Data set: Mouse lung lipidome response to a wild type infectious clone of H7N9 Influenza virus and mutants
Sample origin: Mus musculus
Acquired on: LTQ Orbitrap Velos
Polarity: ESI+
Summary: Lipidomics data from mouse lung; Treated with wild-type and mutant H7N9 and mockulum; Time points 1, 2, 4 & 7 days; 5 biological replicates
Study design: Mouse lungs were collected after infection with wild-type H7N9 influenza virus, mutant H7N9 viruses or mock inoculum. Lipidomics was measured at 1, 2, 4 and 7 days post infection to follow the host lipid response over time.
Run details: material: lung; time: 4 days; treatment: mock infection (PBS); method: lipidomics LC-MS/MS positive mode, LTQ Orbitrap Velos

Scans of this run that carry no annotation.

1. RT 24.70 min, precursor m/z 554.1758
509.4679 1000 / 537.3934 827 / 491.4689 691 / 510.4650 606 / 536.4495 419 / 508.8221 306 / 535.5154 210 / 424.3180 166 / 473.5127 160 / 451.4271 144

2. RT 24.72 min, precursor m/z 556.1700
493.3333 1000 / 511.3834 995 / 539.4994 985 / 538.3941 827 / 510.5785 447 / 371.2898 328 / 537.4347 311 / 492.3716 261 / 475.4678 251 / 311.2838 237

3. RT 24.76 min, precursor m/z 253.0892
235.1584 1000 / 211.0038 900 / 194.9760 465 / 192.9304 226 / 217.1747 202 / 207.1758 137 / 168.8990 112 / 197.1437 91 / 125.1025 72 / 147.0647 63

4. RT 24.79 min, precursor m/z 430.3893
312.2979 1000 / 311.2947 589 / 98.9843 143 / 430.3891 101 / 208.9529 34

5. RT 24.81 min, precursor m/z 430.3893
312.2540 1000 / 311.2669 615 / 320.8827 142 / 318.8888 79 / 343.0012 71 / 313.1071 37 / 244.0904 24 / 413.3303 22

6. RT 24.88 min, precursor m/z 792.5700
607.5994 1000 / 606.6307 176 / 605.6650 129 / 651.6022 80 / 783.7192 66 / 774.5205 56 / 608.4509 28 / 509.3215 25 / 761.6140 23 / 465.2888 20

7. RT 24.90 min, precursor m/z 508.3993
445.3034 1000 / 307.2012 542 / 463.3379 331 / 490.3569 108 / 462.6598 63 / 289.2099 47 / 367.3550 31 / 141.1459 31 / 491.3793 27 / 421.3521 27

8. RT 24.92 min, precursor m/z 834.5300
747.5214 1000 / 649.5394 892 / 748.4816 117 / 627.5608 100 / 816.6063 96 / 207.9195 88 / 650.5189 63 / 736.7152 60 / 357.1271 34 / 355.0747 32

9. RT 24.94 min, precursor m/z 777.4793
696.3706 1000 / 592.6191 256 / 759.5099 163 / 777.4883 148 / 640.4324 124 / 377.2125 83 / 714.5072 72 / 717.5396 65 / 698.4865 65 / 584.3169 55

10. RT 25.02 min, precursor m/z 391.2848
279.0894 1000 / 148.9428 947 / 113.1001 316 / 261.0787 268 / 166.9558 189 / 373.3007 144 / 346.2625 51 / 260.0296 21 / 328.2945 20

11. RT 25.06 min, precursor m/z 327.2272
250.9802 1000 / 309.1817 195 / 175.0435 119 / 267.2245 83 / 310.2891 42 / 285.1733 38 / 249.1946 32 / 291.2495 31 / 123.0902 28 / 221.1495 24

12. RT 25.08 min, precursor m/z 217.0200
173.1002 1000 / 157.1259 988 / 176.0094 836 / 199.1038 693 / 155.0215 610 / 200.0959 212 / 128.8937 103 / 175.0375 83 / 158.1575 69 / 143.0388 67

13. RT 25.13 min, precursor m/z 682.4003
637.3417 1000 / 581.2809 499 / 353.1876 308 / 525.2176 68 / 297.1252 23 / 165.0311 20

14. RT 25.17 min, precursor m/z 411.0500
217.0178 1000 / 327.0785 53 / 369.1253 44

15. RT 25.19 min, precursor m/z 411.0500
216.9312 1000 / 393.2187 126 / 392.4493 37 / 369.2203 37

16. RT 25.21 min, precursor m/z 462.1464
445.1237 1000 / 444.3578 208 / 399.2007 127 / 417.2516 104 / 443.3288 65 / 377.2541 43 / 427.3963 35 / 100.0303 30 / 381.4023 27 / 157.0497 26

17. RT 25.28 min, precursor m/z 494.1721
449.2553 1000 / 476.3633 717 / 431.3059 347 / 445.1223 191 / 475.3851 188 / 477.4016 171 / 434.3085 99 / 458.3354 87 / 364.3004 76 / 413.3292 75

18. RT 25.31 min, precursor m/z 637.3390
353.1877 1000 / 581.2850 766 / 637.3422 584 / 525.2230 260 / 165.0311 202 / 297.1252 151 / 241.0622 96 / 581.2018 88 / 525.1564 68 / 393.0864 52

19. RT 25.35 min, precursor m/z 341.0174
324.9597 1000 / 323.3142 206 / 285.2833 125 / 322.3422 116 / 186.9391 114 / 325.9257 110 / 299.1917 91 / 172.9542 86 / 281.1997 79 / 296.2186 70

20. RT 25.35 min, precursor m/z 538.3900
184.0733 1000 / 104.1071 543 / 538.3866 401 / 520.3760 147 / 417.0353 62 / 301.0593 60 / 299.0621 55 / 149.0450 51 / 283.0483 50 / 281.0517 41

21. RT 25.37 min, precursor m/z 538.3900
520.4211 1000 / 521.1671 429 / 184.0201 207 / 505.1368 147 / 493.4283 63 / 283.0656 57 / 281.0384 40 / 282.0417 29 / 522.0735 27

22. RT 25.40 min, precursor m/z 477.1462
459.3849 1000 / 460.4086 518 / 458.4088 330 / 432.3456 232 / 419.3351 192 / 417.4567 181 / 333.3130 161 / 421.3856 152 / 282.3336 143 / 396.3227 138

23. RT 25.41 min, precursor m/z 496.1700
478.3743 1000 / 451.4116 285 / 447.0424 177 / 479.3322 168 / 184.0834 98 / 433.4182 89 / 450.4576 63 / 355.2413 61 / 425.3250 39 / 461.0249 36

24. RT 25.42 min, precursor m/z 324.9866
307.1857 1000 / 306.2777 319 / 265.1923 188 / 212.0496 152 / 267.2114 151 / 289.3403 144 / 308.1128 113 / 279.1269 86 / 123.0523 77 / 269.1163 70

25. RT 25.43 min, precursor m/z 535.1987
517.4788 1000 / 341.1252 318 / 490.4472 315 / 477.2857 183 / 516.6033 175 / 475.1368 166 / 458.1465 150 / 518.2535 124 / 195.0710 115 / 405.3483 91

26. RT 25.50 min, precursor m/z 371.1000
195.0359 1000 / 116.9681 210 / 285.0096 199 / 355.0698 154 / 268.9500 89 / 310.9969 83 / 329.0074 66 / 266.9986 38 / 159.0148 31 / 353.0442 27

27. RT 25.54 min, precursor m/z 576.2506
100.1121 1000 / 184.0733 243 / 308.0128 68 / 99.0440 61 / 512.4145 60 / 258.1705 55 / 519.1328 54 / 331.2530 50 / 292.3436 46

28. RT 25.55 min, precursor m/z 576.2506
558.4044 1000 / 559.3646 502 / 445.1228 342 / 446.3790 291 / 516.3525 266 / 513.3470 220 / 531.4145 181 / 540.2589 141 / 518.2745 135 / 478.4202 120

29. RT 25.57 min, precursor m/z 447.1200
361.0262 1000 / 343.0157 643 / 149.0450 374 / 360.0287 142 / 151.0415 142 / 359.0274 128 / 341.0144 119 / 342.0156 89 / 225.0432 87 / 326.9839 68

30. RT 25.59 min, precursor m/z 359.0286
341.3234 1000 / 314.3073 519 / 271.0932 194 / 296.2191 177 / 342.3286 171 / 317.1570 147 / 269.0852 125 / 343.1366 111 / 317.9644 101 / 326.9659 91

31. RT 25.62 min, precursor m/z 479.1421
461.2217 1000 / 419.3261 427 / 423.2568 348 / 434.2961 238 / 421.3433 190 / 433.4667 142 / 443.3846 126 / 420.3900 115 / 463.2158 100 / 381.1186 98

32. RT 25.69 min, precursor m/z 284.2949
284.2990 1000 / 266.3231 289 / 239.1333 218 / 267.1118 157 / 248.3051 52 / 256.2178 40 / 242.2744 39 / 238.0714 26 / 202.2229 24 / 225.2270 24

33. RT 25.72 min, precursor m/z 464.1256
292.2986 1000 / 171.1377 732 / 310.3101 599 / 123.0808 513 / 97.0653 409 / 99.0447 375 / 336.2785 358 / 216.8098 334 / 123.1178 311 / 176.9820 266

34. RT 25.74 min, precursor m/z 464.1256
447.1504 1000 / 446.3452 548 / 419.2773 452 / 445.4887 156 / 390.2765 78 / 404.3300 59 / 408.2137 55 / 401.3426 47 / 310.3224 43 / 403.4669 41

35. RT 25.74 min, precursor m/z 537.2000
300.0621 1000 / 149.0449 942 / 282.0516 916 / 299.0618 914 / 281.0512 765 / 416.0368 560 / 345.9766 405 / 150.0440 226 / 167.0552 211 / 344.9763 204

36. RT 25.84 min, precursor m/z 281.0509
263.1306 1000 / 221.0672 854 / 245.1877 232 / 235.2103 145 / 223.1518 92 / 207.1374 92 / 205.1761 80 / 225.1776 59 / 253.2607 57 / 153.1372 51

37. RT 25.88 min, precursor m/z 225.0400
208.9440 1000 / 207.0625 898 / 183.0562 288 / 179.1622 276 / 189.0955 187 / 140.9757 110 / 137.1033 87 / 165.0235 78 / 207.9261 67 / 197.2322 61

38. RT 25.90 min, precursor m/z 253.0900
235.0939 1000 / 210.9480 775 / 194.9732 562 / 217.1842 290 / 168.9438 103 / 207.1815 98 / 193.0620 96 / 197.1455 66 / 151.0251 63 / 235.9393 62

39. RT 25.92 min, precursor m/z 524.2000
184.0732 1000 / 104.1071 537 / 506.3610 112 / 339.2903 35 / 361.0288 28 / 343.0100 25 / 431.0901 24 / 341.3056 24

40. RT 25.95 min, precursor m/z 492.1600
447.3152 1000 / 474.3304 599 / 338.3332 165 / 289.0891 71 / 141.0415 64 / 475.2791 55 / 473.2737 48 / 404.1287 43 / 429.4950 41 / 448.4721 40

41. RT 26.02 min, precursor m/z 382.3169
103.0625 1000 / 175.0954 490 / 337.2957 300 / 364.2808 261 / 365.3191 159 / 346.3561 62 / 336.2440 38 / 322.2245 34 / 283.1708 27 / 311.2084 27

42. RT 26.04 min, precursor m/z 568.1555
523.1569 1000 / 505.2455 372 / 550.2934 182 / 551.4293 123 / 463.2885 91 / 487.5502 60 / 549.6233 44 / 510.3845 44 / 508.3588 43 / 481.4201 41

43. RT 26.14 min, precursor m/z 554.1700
311.2943 1000 / 199.1326 796 / 184.0731 20 / 104.1068 20

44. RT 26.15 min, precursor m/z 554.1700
311.2857 1000 / 199.0737 387 / 491.2995 366 / 509.4172 331 / 537.3867 197 / 536.4687 195 / 473.3928 117 / 431.2173 83 / 535.5394 80 / 496.4007 59

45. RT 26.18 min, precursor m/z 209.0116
191.0374 1000 / 193.1435 204 / 149.0472 183 / 167.0286 174 / 173.1744 163 / 134.9714 132 / 168.0331 106 / 99.0611 76 / 151.0577 72 / 121.0117 66

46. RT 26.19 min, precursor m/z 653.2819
597.2196 1000 / 541.1570 621 / 653.2825 387 / 329.0974 181 / 409.0637 152 / 485.0950 54 / 99.0265 43 / 385.1599 38 / 353.0011 37

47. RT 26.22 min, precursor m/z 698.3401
597.2191 1000 / 653.2819 708 / 541.1569 294 / 329.0975 76 / 409.0633 62 / 385.1599 36 / 184.0729 27

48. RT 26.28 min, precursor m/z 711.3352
653.4098 1000 / 693.5626 208 / 369.2031 134 / 624.5436 96 / 526.5175 83 / 648.5035 75 / 666.6031 66 / 595.6250 66 / 613.6479 64 / 602.2938 63

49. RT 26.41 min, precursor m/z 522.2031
445.1194 1000 / 459.3092 175 / 504.4114 154 / 477.4527 115 / 503.3826 65 / 476.8163 55 / 307.2156 47 / 321.1728 40 / 464.0600 39 / 462.3875 37

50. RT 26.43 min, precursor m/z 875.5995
690.7421 1000 / 817.6393 725 / 857.5951 529 / 788.4689 323 / 689.7747 193 / 815.4969 176 / 858.5642 171 / 816.5731 144 / 789.5314 138 / 839.5123 121

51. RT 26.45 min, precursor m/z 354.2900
103.0602 1000 / 175.0491 679 / 266.9963 339 / 337.2184 296 / 336.3345 166 / 309.2112 42 / 285.1432 23

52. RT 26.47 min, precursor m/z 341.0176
323.2569 1000 / 281.2718 814 / 324.9911 653 / 299.2405 526 / 322.3584 451 / 309.2986 327 / 267.3120 285 / 296.2676 254 / 325.9283 242 / 285.2143 220

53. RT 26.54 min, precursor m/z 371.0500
195.0359 1000 / 116.9681 150 / 329.0074 113 / 310.9970 99 / 268.9498 87 / 371.0553 61 / 353.0436 41 / 159.0148 27 / 355.0699 24 / 192.8975 24

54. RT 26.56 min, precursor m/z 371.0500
355.0291 1000 / 328.9641 591 / 259.1314 245 / 353.1622 154 / 195.0059 144 / 241.0950 86 / 128.9800 73 / 294.9778 69 / 147.0078 60 / 311.0746 56

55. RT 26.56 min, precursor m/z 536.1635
299.0618 1000 / 281.0511 832 / 149.0448 687 / 344.9763 385 / 415.0365 198 / 167.0553 152 / 359.0287 135 / 221.0842 135 / 326.9656 105 / 341.0177 95

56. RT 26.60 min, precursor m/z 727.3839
654.3766 1000 / 669.3108 787 / 629.6599 310 / 653.4141 152 / 709.4348 93 / 370.1980 90 / 369.1606 74 / 667.5419 74 / 607.7792 52 / 669.9976 34

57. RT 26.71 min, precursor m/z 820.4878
635.6034 1000 / 789.5220 771 / 773.5597 542 / 802.5562 522 / 634.5889 161 / 733.5902 144 / 788.6853 126 / 762.1188 116 / 803.6793 116 / 627.1097 97

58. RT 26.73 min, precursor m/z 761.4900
716.4159 1000 / 698.4122 977 / 183.9572 313 / 576.5027 162 / 743.5662 119 / 207.0211 116 / 548.1962 107 / 660.4039 94 / 410.1430 91 / 604.3499 65

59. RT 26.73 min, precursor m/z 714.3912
613.2692 1000 / 669.3318 770 / 369.1830 643 / 557.2067 377 / 313.1204 145 / 184.0735 84 / 181.0260 73 / 283.1092 57 / 219.1748 34 / 383.1994 25

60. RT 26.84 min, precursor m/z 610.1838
355.0698 1000 / 285.0097 376 / 221.0842 298 / 299.0616 209 / 149.0449 188 / 281.0513 155 / 400.9844 144 / 239.0947 143 / 415.0370 88 / 418.9959 76

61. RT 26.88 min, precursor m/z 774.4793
756.6344 1000 / 589.6520 348 / 184.0327 275 / 738.5593 189 / 755.8978 184 / 731.5403 178 / 390.2816 138 / 633.6874 125 / 698.5835 117 / 714.6846 115

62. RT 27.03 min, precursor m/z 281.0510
263.0809 1000 / 221.1106 172 / 245.1784 136 / 235.2485 117 / 253.2086 81 / 264.1788 81 / 105.0657 77 / 223.1873 74 / 205.1551 70 / 179.1336 68

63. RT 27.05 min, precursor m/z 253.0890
235.1831 1000 / 211.0108 582 / 194.9915 412 / 217.1782 190 / 193.0734 145 / 207.1296 124 / 197.1547 106 / 236.0872 94 / 177.0096 63 / 122.9642 62

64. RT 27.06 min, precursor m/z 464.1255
446.3731 1000 / 445.3697 741 / 100.1122 579 / 109.1004 480 / 123.0809 449 / 109.0639 432 / 259.1465 405 / 276.2015 389 / 308.9427 358 / 258.1637 357

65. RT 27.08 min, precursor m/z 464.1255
447.1611 1000 / 446.4565 815 / 445.3492 490 / 419.2997 389 / 403.4001 93 / 401.1256 81 / 404.3635 79 / 418.3327 70 / 429.2887 64 / 428.3184 57

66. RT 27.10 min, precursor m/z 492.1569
447.3300 1000 / 474.3082 205 / 473.4042 76 / 342.0435 68 / 429.3474 68 / 141.1874 47 / 403.9903 42 / 475.1750 41 / 340.9819 38 / 446.1982 36

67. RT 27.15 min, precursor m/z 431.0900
361.0263 1000 / 343.0159 701 / 149.0450 292 / 98.9843 235 / 360.0296 191 / 359.0288 183 / 431.0874 166 / 342.0187 137 / 341.0182 125 / 151.0417 104

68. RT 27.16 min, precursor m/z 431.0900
342.9945 1000 / 342.0060 242 / 341.0327 176 / 415.0248 107 / 320.9095 83 / 343.7377 60 / 311.3299 46 / 318.9267 41 / 361.0846 28

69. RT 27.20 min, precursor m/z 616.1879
599.4124 1000 / 598.4496 951 / 607.1630 792 / 597.6385 508 / 557.5366 435 / 535.4700 388 / 553.5185 332 / 571.4069 295 / 493.1200 246 / 311.3083 230

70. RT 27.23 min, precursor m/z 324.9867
307.2715 1000 / 289.3032 262 / 306.3647 132 / 265.1443 121 / 308.3149 113 / 281.1585 111 / 283.1192 110 / 279.2782 109 / 267.1079 101 / 179.1962 80

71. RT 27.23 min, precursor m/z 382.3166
103.0755 1000 / 382.3138 172 / 222.1493 62 / 109.1016 48 / 161.1174 43 / 104.9747 41 / 251.0879 40 / 94.0685 38 / 370.7977 37 / 175.1369 37

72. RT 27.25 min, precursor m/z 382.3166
103.0480 1000 / 175.0977 437 / 364.3320 324 / 337.2343 235 / 346.2498 45 / 336.3864 44 / 365.3790 37 / 319.3019 36 / 354.1246 31 / 284.3550 26

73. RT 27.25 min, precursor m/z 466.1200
294.3154 1000 / 312.3260 346 / 448.3188 167 / 392.2908 100 / 123.0807 33 / 155.0106 30 / 100.1125 27 / 95.0849 27 / 164.1068 25 / 109.1019 24

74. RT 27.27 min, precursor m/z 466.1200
448.3305 1000 / 312.3041 280 / 449.2341 221 / 421.3309 162 / 403.2321 57 / 294.3372 32 / 408.2606 28 / 405.3570 25 / 406.3812 24 / 388.2420 23

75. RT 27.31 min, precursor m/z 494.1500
449.4824 1000 / 476.3676 786 / 431.2900 506 / 475.4725 456 / 448.8387 415 / 478.0599 226 / 477.3004 207 / 459.3264 152 / 434.3339 138 / 416.0031 125

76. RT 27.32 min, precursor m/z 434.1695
237.0790 1000 / 98.9842 158 / 163.0604 124 / 364.0237 85 / 362.0265 54 / 346.0139 45 / 363.0245 44 / 344.0168 38 / 345.0130 34 / 181.0705 21

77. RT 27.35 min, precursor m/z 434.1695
385.0797 1000 / 236.9876 297 / 417.1106 267 / 416.4157 117 / 346.0603 46 / 322.8615 43 / 418.0862 29 / 371.1150 28 / 389.1600 22 / 345.0257 21

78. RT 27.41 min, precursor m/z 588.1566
570.5262 1000 / 543.4632 642 / 569.8243 552 / 571.3077 443 / 552.7102 361 / 529.6543 358 / 525.3679 328 / 530.4856 303 / 528.4789 196 / 493.1988 190

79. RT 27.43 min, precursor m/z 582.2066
371.0272 1000 / 519.2230 240 / 537.4537 109 / 526.2424 91 / 355.0690 77 / 564.5574 70 / 477.2779 39 / 223.1314 33 / 565.3881 30 / 501.4570 29

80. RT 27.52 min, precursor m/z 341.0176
323.3068 1000 / 325.1370 560 / 281.2635 487 / 299.2892 444 / 326.0949 380 / 285.2727 340 / 267.2255 312 / 296.2808 268 / 305.3033 220 / 295.3055 130

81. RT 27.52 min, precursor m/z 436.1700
239.0758 1000 / 237.0792 827 / 100.1123 388 / 238.0796 264 / 98.9845 171 / 163.0603 123 / 165.0566 66 / 149.0242 55 / 210.9525 45 / 397.0827 40

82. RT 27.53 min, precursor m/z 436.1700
387.1174 1000 / 391.2915 531 / 418.9177 422 / 239.1445 153 / 237.0234 101 / 238.1633 53 / 417.3459 50 / 386.2798 46

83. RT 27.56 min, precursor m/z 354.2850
103.0070 1000 / 175.0777 644 / 337.1639 374 / 266.9048 131 / 336.1043 78 / 309.1789 38

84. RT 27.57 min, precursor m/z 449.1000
431.3494 1000 / 403.9995 477 / 433.1705 378 / 430.4659 301 / 432.3622 184 / 391.4030 165 / 393.1349 135 / 389.3083 113 / 294.1027 111 / 351.1853 109

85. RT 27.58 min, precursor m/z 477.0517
135.0625 1000 / 344.9763 876 / 326.9660 265 / 153.0732 249 / 406.9912 240 / 477.0519 169 / 346.9566 87 / 388.9836 71 / 93.0373 53 / 328.9432 39

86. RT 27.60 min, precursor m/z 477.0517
326.9752 1000 / 134.9994 472 / 459.4466 419 / 389.0579 185 / 458.5531 173 / 372.0642 164 / 417.0915 127 / 431.3758 103 / 413.7417 95 / 460.3642 90

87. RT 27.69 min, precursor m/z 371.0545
355.0492 1000 / 328.9588 974 / 259.0952 401 / 194.9785 248 / 353.1199 237 / 294.9528 147 / 241.0785 143 / 146.9797 119 / 311.0621 110 / 129.0469 109

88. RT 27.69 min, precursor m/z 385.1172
163.0606 1000 / 181.0712 274 / 299.0621 267 / 324.3264 262 / 149.0450 247 / 281.0514 197 / 297.0462 67 / 237.0791 57 / 167.0557 55 / 103.0756 31

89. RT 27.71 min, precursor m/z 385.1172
163.0251 1000 / 324.3455 176 / 367.2517 101 / 281.1225 85 / 340.2774 22

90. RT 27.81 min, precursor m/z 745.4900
644.3746 1000 / 700.4669 892 / 191.0441 589 / 588.3643 310 / 531.9966 293 / 410.1454 293 / 699.7096 221 / 727.5690 167 / 643.4180 116 / 508.2744 81

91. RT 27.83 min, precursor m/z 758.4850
184.0132 1000 / 503.1065 611 / 281.0507 568 / 429.0978 383 / 699.4454 191 / 740.6282 177 / 341.0744 124 / 504.2016 96 / 355.1077 83 / 573.4489 70

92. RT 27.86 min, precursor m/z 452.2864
407.3256 1000 / 434.3426 357 / 389.3244 121 / 435.3947 120 / 392.2992 88 / 444.0966 36 / 394.3089 33 / 406.2578 32 / 393.3792 30 / 408.9159 30

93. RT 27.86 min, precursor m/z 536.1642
299.0621 1000 / 281.0515 808 / 149.0450 557 / 415.0370 453 / 344.9766 225 / 359.0290 162 / 167.0555 114 / 341.0185 111 / 221.0845 108 / 223.0635 101

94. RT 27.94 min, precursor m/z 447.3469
289.1235 1000 / 431.1840 854 / 141.0224 680 / 307.1598 410 / 429.3780 271 / 99.0725 170 / 85.1163 163 / 430.4508 83 / 148.9939 82 / 402.3248 65

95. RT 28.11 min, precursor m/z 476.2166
371.0775 1000 / 431.2451 205 / 327.0066 143 / 459.3812 142 / 355.0311 142 / 413.3470 133 / 299.1239 64 / 395.1982 60 / 346.2494 50 / 389.1512 48

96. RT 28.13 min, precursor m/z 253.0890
235.1033 1000 / 210.9298 493 / 194.9629 467 / 217.1463 172 / 207.1660 151 / 192.9741 115 / 197.1115 71 / 169.0218 54 / 225.2056 51 / 211.8813 51

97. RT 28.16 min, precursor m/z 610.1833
355.0697 1000 / 311.2943 302 / 285.0094 293 / 221.0841 272 / 299.0616 206 / 149.0448 162 / 281.0510 145 / 239.0948 124 / 400.9848 114 / 415.0363 92

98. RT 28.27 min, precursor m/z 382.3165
103.0744 1000 / 175.0717 580 / 364.2501 320 / 337.3322 296 / 365.3007 115 / 346.0923 33 / 283.1536 32 / 347.3831 31 / 322.3112 31 / 334.3615 23

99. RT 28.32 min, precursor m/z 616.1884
598.5811 1000 / 599.5481 733 / 607.4385 348 / 571.4526 299 / 518.5128 264 / 597.7452 258 / 495.4760 225 / 580.3381 187 / 542.5633 176 / 553.4004 176

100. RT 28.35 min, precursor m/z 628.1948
371.0567 1000 / 341.2719 659 / 593.0384 506 / 222.9784 465 / 445.1346 460 / 355.1006 178 / 342.3532 171 / 611.3206 121 / 206.9568 109 / 609.7236 76
